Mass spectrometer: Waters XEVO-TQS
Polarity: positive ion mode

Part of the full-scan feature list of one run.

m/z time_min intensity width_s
714.726 0.17 3.0e7 11
686.627 0.17 2.9e7 9
612.377 0.29 3.2e7 18
459.775 0.36 3.0e7 21
714.982 0.42 2.9e7 19
686.627 0.46 3.1e7 19
714.854 0.51 3.1e7 16
714.918 0.51 2.9e7 10
535.949 0.55 3.0e7 11
240.010 0.59 3.1e7 16
714.790 0.59 2.9e7 27
709.221 0.63 3.5e7 16
714.662 0.65 2.9e7 17
834.290 0.72 3.4e7 42
515.850 0.74 3.2e7 34
714.854 0.76 3.0e7 10
536.077 0.76 3.0e7 8
834.354 0.80 3.3e7 30
686.627 0.82 3.2e7 19
240.394 0.84 3.0e7 7
240.458 0.88 3.0e7 10
760.619 0.91 3.0e7 11
326.433 0.93 3.2e7 21
686.691 0.95 3.3e7 48
612.377 1.01 3.2e7 39
760.555 1.03 3.0e7 15
760.683 1.05 2.9e7 8
709.221 1.07 4.0e7 19
240.394 1.07 3.4e7 25
714.790 1.07 2.9e7 9
240.010 1.09 3.4e7 35
536.013 1.09 3.0e7 27
686.755 1.09 2.9e7 15
487.685 1.10 3.4e7 29
714.918 1.10 3.0e7 24
535.949 1.10 3.0e7 8
714.662 1.12 3.0e7 14
515.850 1.14 3.1e7 17
535.821 1.16 3.0e7 10
535.885 1.16 3.0e7 10
714.982 1.24 2.9e7 6
715.110 1.24 2.8e7 5
239.882 1.28 2.8e7 7
239.946 1.29 3.3e7 21
326.369 1.29 2.6e7 5
387.952 1.29 2.1e7 5
326.433 1.31 2.9e7 6
388.208 1.31 2.3e7 6
305.692 1.33 2.8e7 7
240.458 1.35 2.9e7 8
453.118 1.41 1.3e8 21
453.054 1.41 1.3e8 19
452.990 1.41 1.3e8 21
452.926 1.41 1.3e8 21
452.862 1.41 1.3e8 21
452.734 1.41 1.3e8 19
453.438 1.43 1.3e8 14
453.374 1.43 1.3e8 16
453.310 1.43 1.3e8 18
453.246 1.43 1.3e8 19
453.182 1.43 1.3e8 21
452.798 1.43 1.3e8 19
452.670 1.43 1.3e8 18
452.606 1.43 1.3e8 17
452.542 1.43 1.3e8 16
453.502 1.43 1.3e8 8
452.478 1.43 1.3e8 13
415.094 1.43 1.3e8 6
149.036 1.43 1.2e8 21
414.966 1.43 1.2e8 6
415.030 1.43 1.2e8 6
148.844 1.43 1.2e8 19
148.972 1.43 1.2e8 19
414.902 1.43 1.2e8 6
415.158 1.43 1.2e8 6
149.228 1.43 1.2e8 18
415.286 1.43 1.2e8 6
149.100 1.43 1.2e8 21
414.838 1.43 1.2e8 6
149.164 1.43 1.2e8 19
148.780 1.43 1.2e8 19
148.908 1.43 1.2e8 19
415.222 1.43 1.2e8 6
414.710 1.43 1.1e8 6
453.566 1.43 1.1e8 6
148.716 1.43 1.1e8 21
414.774 1.43 1.1e8 6
148.588 1.43 1.1e8 18
148.652 1.43 1.0e8 19
453.630 1.43 1.0e8 6
415.350 1.43 9.9e7 6
414.646 1.43 9.5e7 6
453.694 1.43 9.4e7 6
453.758 1.43 9.4e7 6
454.142 1.43 9.1e7 6
453.950 1.43 9.1e7 6
149.292 1.43 9.0e7 18
454.014 1.43 8.9e7 6
454.078 1.43 8.8e7 6
453.822 1.43 8.8e7 6
454.206 1.43 8.5e7 6
453.886 1.43 8.1e7 6
415.414 1.43 8.1e7 6
454.270 1.43 7.7e7 6
414.582 1.43 7.6e7 6
148.524 1.43 7.6e7 21
415.478 1.43 6.9e7 7
454.334 1.43 6.9e7 8
454.398 1.43 6.1e7 9
149.356 1.43 5.7e7 19
683.362 1.43 3.9e7 9
610.585 1.45 6.5e7 11
610.777 1.45 6.4e7 11
610.905 1.45 6.1e7 11
452.414 1.45 5.9e7 14
611.673 1.45 4.8e7 8
760.171 1.45 3.7e7 8
612.249 1.45 3.7e7 8
459.775 1.49 3.8e7 16
240.266 1.50 5.4e7 10
240.202 1.50 5.2e7 10
239.946 1.50 4.8e7 11
240.138 1.50 4.7e7 11
362.666 1.50 4.6e7 13
240.458 1.50 4.6e7 11
240.010 1.50 4.5e7 11
239.818 1.50 3.8e7 8
388.208 1.50 3.1e7 7
239.754 1.50 3.1e7 7
388.080 1.50 2.7e7 6
240.074 1.52 5.0e7 9
240.330 1.52 4.7e7 10
240.394 1.52 4.6e7 11
239.882 1.52 4.4e7 8
334.756 1.52 3.8e7 8
305.692 1.52 3.8e7 9
240.522 1.52 3.7e7 7
331.555 1.52 3.7e7 9
326.433 1.52 3.2e7 9
362.730 1.52 3.1e7 6
326.369 1.52 2.5e7 6
734.184 1.60 3.4e7 9
148.460 1.66 3.1e7 8
686.755 1.90 2.9e7 43
733.800 1.92 4.4e7 102
833.522 1.92 4.4e7 109
734.056 1.92 4.1e7 83
734.184 1.92 3.2e7 42
734.248 1.92 2.9e7 23
833.330 1.94 4.3e7 109
833.266 1.94 4.3e7 106
833.906 1.94 4.2e7 107
750.954 1.96 3.3e7 33
714.982 1.96 3.1e7 19
751.146 1.96 2.9e7 26
761.003 1.96 2.7e7 37
833.714 1.98 4.2e7 110
232.839 1.98 3.3e7 8
750.634 1.98 3.2e7 25
232.647 1.98 3.0e7 7
750.570 1.98 2.9e7 23
760.939 1.98 2.9e7 33
761.131 1.98 2.7e7 17
750.506 1.98 2.7e7 10
832.882 2.00 4.9e7 110
833.394 2.00 4.7e7 109
833.202 2.00 4.2e7 110
233.096 2.00 3.8e7 8
233.031 2.00 3.7e7 11
834.162 2.00 3.6e7 83
232.903 2.00 3.4e7 8
751.018 2.00 3.4e7 30
233.288 2.00 3.3e7 7
750.698 2.00 3.2e7 24
750.890 2.00 3.2e7 31
233.224 2.00 3.2e7 9
232.967 2.00 3.2e7 8
233.160 2.00 3.1e7 10
750.826 2.00 3.1e7 31
232.711 2.00 3.1e7 7
714.790 2.00 3.0e7 24
761.067 2.00 2.7e7 24
536.141 2.00 2.6e7 17
694.436 2.02 4.1e7 87
760.363 2.02 4.0e7 95
694.564 2.02 3.1e7 18
751.082 2.02 3.1e7 27
686.627 2.02 3.0e7 31
714.918 2.02 2.8e7 21
751.210 2.02 2.8e7 25
714.534 2.02 2.6e7 13
834.290 2.04 3.3e7 49
733.736 2.06 4.9e7 102
733.864 2.06 4.6e7 99
833.138 2.06 4.4e7 110
734.120 2.06 4.0e7 75
712.422 2.06 3.9e7 78
714.726 2.06 3.1e7 22
687.139 2.06 2.8e7 17
834.610 2.06 2.7e7 18
834.738 2.06 2.5e7 21
733.928 2.08 4.2e7 101
733.992 2.08 4.2e7 91
834.098 2.08 3.8e7 102
714.598 2.08 3.1e7 16
834.546 2.08 2.7e7 24
326.946 2.09 4.2e7 112
326.882 2.09 4.0e7 86
515.850 2.09 3.8e7 25
757.355 2.09 3.3e7 47
760.555 2.09 3.2e7 34
715.046 2.09 3.0e7 18
515.914 2.09 2.9e7 11
686.947 2.09 2.7e7 26
751.274 2.09 2.6e7 23
694.500 2.11 3.5e7 40
714.854 2.11 3.2e7 24
686.563 2.11 3.1e7 42
760.811 2.11 3.1e7 34
750.762 2.13 3.3e7 30
686.883 2.13 2.9e7 33
687.011 2.13 2.9e7 29
694.628 2.13 2.6e7 15
536.077 2.13 2.6e7 9
712.550 2.13 2.6e7 24
833.650 2.15 4.5e7 110
831.410 2.15 3.8e7 83
834.226 2.15 3.8e7 54
834.418 2.15 3.3e7 41
834.354 2.15 3.3e7 41
760.619 2.15 3.0e7 46
834.482 2.15 2.8e7 31
833.074 2.17 4.7e7 107
833.778 2.19 4.2e7 106
834.034 2.19 3.9e7 107
686.691 2.19 3.0e7 32
833.458 2.21 4.7e7 111
833.586 2.21 4.5e7 113
833.842 2.21 4.4e7 106
459.775 2.21 3.5e7 15
712.486 2.21 3.3e7 35
760.683 2.21 2.8e7 32
687.075 2.21 2.6e7 29
833.970 2.23 4.2e7 106
760.875 2.23 2.9e7 30
612.377 2.25 2.9e7 33
326.818 2.27 3.9e7 112
487.749 2.27 3.2e7 14
326.433 2.27 2.9e7 18
388.144 2.27 2.8e7 5
327.138 2.29 4.1e7 113
609.369 2.29 3.2e7 38
327.266 2.30 3.5e7 82
327.330 2.30 3.1e7 23
388.208 2.30 2.9e7 6
362.666 2.34 3.5e7 18
239.946 2.36 3.2e7 29
612.441 2.36 2.9e7 35
240.010 2.38 3.2e7 10
686.627 2.48 3.0e7 11
288.343 2.53 4.7e7 15
288.215 2.53 4.7e7 14
287.959 2.55 4.8e7 14
288.087 2.55 4.5e7 15
287.767 2.55 3.5e7 10
288.151 2.57 4.7e7 16
288.023 2.57 4.3e7 15
287.895 2.57 4.0e7 14
288.535 2.57 3.7e7 11
288.279 2.59 4.8e7 14
288.407 2.59 4.6e7 14
288.471 2.59 4.2e7 13
287.831 2.59 3.7e7 11
757.355 2.76 3.1e7 18
709.221 2.78 3.3e7 8
834.226 2.80 3.3e7 14
326.498 2.93 4.0e7 85
683.362 2.97 5.0e7 112
686.499 2.99 4.4e7 104
327.010 3.01 3.9e7 113
326.690 3.03 3.9e7 114
513.737 3.05 4.5e7 86
760.427 3.07 3.9e7 87
327.074 3.12 4.2e7 112
359.594 3.14 6.8e7 83
686.563 3.16 4.0e7 22
535.757 3.18 6.4e7 47
831.474 3.20 4.9e7 109
831.410 3.20 4.1e7 11
535.501 3.22 4.7e7 35
326.626 3.22 4.4e7 117
694.436 3.22 4.0e7 14
612.313 3.24 6.2e7 67
612.377 3.24 5.4e7 62
487.685 3.24 4.7e7 85
459.775 3.24 4.1e7 24
712.422 3.24 4.1e7 18
760.299 3.24 4.1e7 106
612.633 3.24 3.6e7 13
712.294 3.26 5.8e7 112
536.269 3.26 5.4e7 45
612.441 3.26 5.0e7 48
760.427 3.26 3.5e7 9
536.205 3.28 6.0e7 42
536.461 3.29 4.5e7 34
536.781 3.29 3.9e7 10
612.569 3.31 3.9e7 31
612.761 3.31 3.5e7 6
239.818 3.33 4.1e7 7
536.653 3.33 3.7e7 21
485.764 3.35 6.0e7 96
459.711 3.35 5.3e7 107
240.266 3.35 4.9e7 67
240.330 3.35 4.5e7 71
240.138 3.35 4.5e7 71
536.013 3.37 7.3e7 50
535.949 3.37 7.0e7 51
536.333 3.37 5.2e7 39
536.397 3.37 5.0e7 35
536.525 3.37 4.4e7 22
239.946 3.37 4.3e7 34
536.589 3.37 3.6e7 21
537.101 3.37 3.6e7 11
535.821 3.39 6.8e7 46
536.141 3.39 6.8e7 49
536.077 3.39 6.7e7 53
535.629 3.39 5.9e7 46
536.973 3.39 4.0e7 27
535.885 3.41 6.9e7 49
535.693 3.41 6.3e7 45
612.505 3.41 4.4e7 35
240.074 3.43 5.0e7 70
240.010 3.43 4.9e7 48
240.394 3.43 4.4e7 70
751.594 3.45 1.3e8 7
752.234 3.45 1.3e8 7
752.170 3.45 1.3e8 7
752.106 3.45 1.3e8 7
751.978 3.45 1.3e8 7
751.914 3.45 1.3e8 7
751.850 3.45 1.3e8 7
751.786 3.45 1.3e8 7
751.722 3.45 1.3e8 7
751.658 3.45 1.3e8 7
752.042 3.45 1.3e8 7
535.565 3.45 6.0e7 41
609.369 3.45 5.7e7 49
487.621 3.45 4.9e7 89
240.202 3.45 4.6e7 72
240.458 3.45 4.4e7 46
751.530 3.47 1.3e8 7
751.466 3.47 1.3e8 6
751.402 3.47 1.3e8 6
752.490 3.47 1.3e8 6
752.554 3.47 1.3e8 6
752.618 3.47 1.3e8 5
752.682 3.47 1.3e8 5
752.746 3.47 1.3e8 5
752.810 3.47 1.3e8 5
752.874 3.47 1.3e8 5
752.426 3.47 1.3e8 6
752.362 3.47 1.3e8 6
752.298 3.47 1.3e8 7
715.110 3.54 1.3e8 38
715.046 3.54 1.3e8 39
714.982 3.54 1.3e8 39
714.918 3.54 1.3e8 40
714.790 3.54 1.3e8 40
714.726 3.54 1.3e8 39
714.662 3.54 1.3e8 39
714.598 3.54 1.3e8 38
714.854 3.54 1.3e8 39
715.238 3.56 1.3e8 35
715.302 3.56 1.3e8 33
715.174 3.56 1.3e8 38
714.534 3.56 1.3e8 36
714.470 3.56 1.3e8 35
362.666 3.56 4.1e7 7
760.363 3.56 3.9e7 12
715.366 3.58 1.3e8 31
715.430 3.58 1.3e8 30
715.494 3.58 1.3e8 28
715.622 3.58 1.3e8 27
715.558 3.58 1.2e8 27
715.686 3.58 1.2e8 27
715.942 3.58 1.2e8 27
715.750 3.58 1.2e8 28
715.814 3.58 1.2e8 27
715.878 3.58 1.2e8 27
716.006 3.58 1.1e8 27
716.070 3.58 1.1e8 27
716.134 3.58 1.0e8 27
716.198 3.58 8.9e7 27
716.262 3.58 7.9e7 23
716.326 3.58 7.2e7 26
716.390 3.58 6.1e7 19
716.454 3.58 5.1e7 9
714.406 3.60 1.3e8 34
202.110 3.60 1.2e8 7
714.342 3.60 1.2e8 27
